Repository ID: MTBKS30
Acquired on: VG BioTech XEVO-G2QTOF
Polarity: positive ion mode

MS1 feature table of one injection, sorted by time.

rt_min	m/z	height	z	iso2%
2.13	153.127	1.6e2	-	-
2.13	286.137	4.1e2	-	-
2.13	88.109	2.1e2	-	-
2.13	287.133	1.2e2	-	-
2.14	181.065	1.9e2	-	-
2.14	335.073	1.6e2	-	-
2.14	131.070	1.6e2	-	-
2.14	127.069	3.0e2	-	-
2.15	88.112	3.7e2	-	-
2.15	120.081	2.6e2	-	-
2.15	382.190	1.5e2	-	-
2.15	460.208	1.4e2	-	-
2.15	311.130	1.3e2	-	-
2.15	113.966	1.6e2	-	-
2.15	388.121	1.5e2	-	-
2.16	460.226	1.6e2	-	-
2.16	307.085	2.4e2	-	-
2.16	370.239	2.1e2	-	-
2.16	606.224	1.7e2	-	-
2.16	102.012	1.5e2	-	-
2.17	467.049	4.1e2	-	-
2.17	150.072	3.1e2	-	-
2.17	164.047	2.8e2	-	-
2.17	353.088	2.3e2	-	-
2.17	199.987	1.7e2	-	-
2.17	371.096	1.6e2	-	-
2.17	129.053	1.4e2	-	-
2.17	127.075	1.9e2	-	-
2.17	426.017	1.3e2	-	-
2.18	426.028	2.1e2	-	-
2.18	148.060	1.9e2	-	-
2.18	149.929	1.9e2	-	-
2.18	139.040	1.7e2	-	-
2.18	147.027	1.4e2	-	-
2.20	113.963	2.4e2	-	-
2.20	184.981	2.1e2	-	-
2.20	199.990	1.8e2	-	-
2.20	130.047	1.7e2	-	-
2.20	153.052	1.2e2	-	-
2.22	250.134	2.1e2	-	-
2.22	278.609	1.7e2	-	-
2.23	125.067	1.8e2	-	-
2.24	427.211	3.5e2	-	-
2.24	232.096	2.1e2	-	-
2.24	184.986	1.8e2	-	-
2.24	127.038	1.2e2	-	-
2.24	182.959	1.1e2	-	-
2.24	159.964	1.2e2	-	-
2.25	138.052	2.3e2	-	-
2.25	307.084	1.8e2	-	-
2.25	308.093	1.2e2	-	-
2.26	138.057	4.2e2	-	-
2.26	112.018	1.5e2	-	-
2.27	186.956	3.3e2	-	-
2.27	130.054	1.5e2	-	-
2.27	182.984	2.0e2	-	-
2.28	192.065	3.5e2	-	-
2.29	190.085	2.1e2	-	-
2.29	149.931	1.6e2	-	-
2.29	361.141	1.3e2	-	-
2.29	193.067	1.2e2	-	-
2.30	135.067	3.1e2	-	-
2.30	121.063	1.5e2	-	-
2.31	121.069	1.4e2	-	-
2.32	237.086	3.2e2	-	-
2.32	287.125	2.0e2	-	-
2.32	148.056	1.3e2	-	-
2.32	129.014	1.2e2	-	-
2.35	147.029	2.3e2	-	-
2.35	171.149	1.6e2	-	-
2.35	89.508	1.4e2	-	-
2.35	270.090	1.1e2	-	-
2.35	605.232	1.5e2	-	-
2.36	188.038	2.8e2	-	-
2.36	169.980	2.8e2	-	-
2.36	427.173	1.9e2	-	-
2.36	219.131	3.5e2	-	-
2.37	130.048	2.7e2	-	-
2.37	151.076	1.2e2	-	-
2.37	111.020	3.6e2	-	-
2.37	483.189	2.5e2	-	-
2.37	219.141	2.1e2	-	-
2.37	251.133	1.7e2	-	-
2.37	154.986	1.5e2	-	-
2.37	199.991	1.5e2	-	-
2.38	221.092	2.7e2	-	-
2.38	483.211	2.4e2	-	-
2.38	270.094	2.1e2	-	-
2.38	148.062	1.8e2	-	-
2.38	154.990	1.5e2	-	-
2.38	96.962	1.3e2	-	-
2.38	279.104	2.3e2	-	-
2.38	279.607	1.6e2	-	-
2.38	147.075	1.5e2	-	-
2.39	111.985	2.0e2	-	-
2.39	427.167	1.5e2	-	-
2.39	128.950	4.1e2	-	-
2.39	159.964	1.6e2	-	-
2.40	186.957	3.6e2	-	-
2.40	184.984	1.8e2	-	-
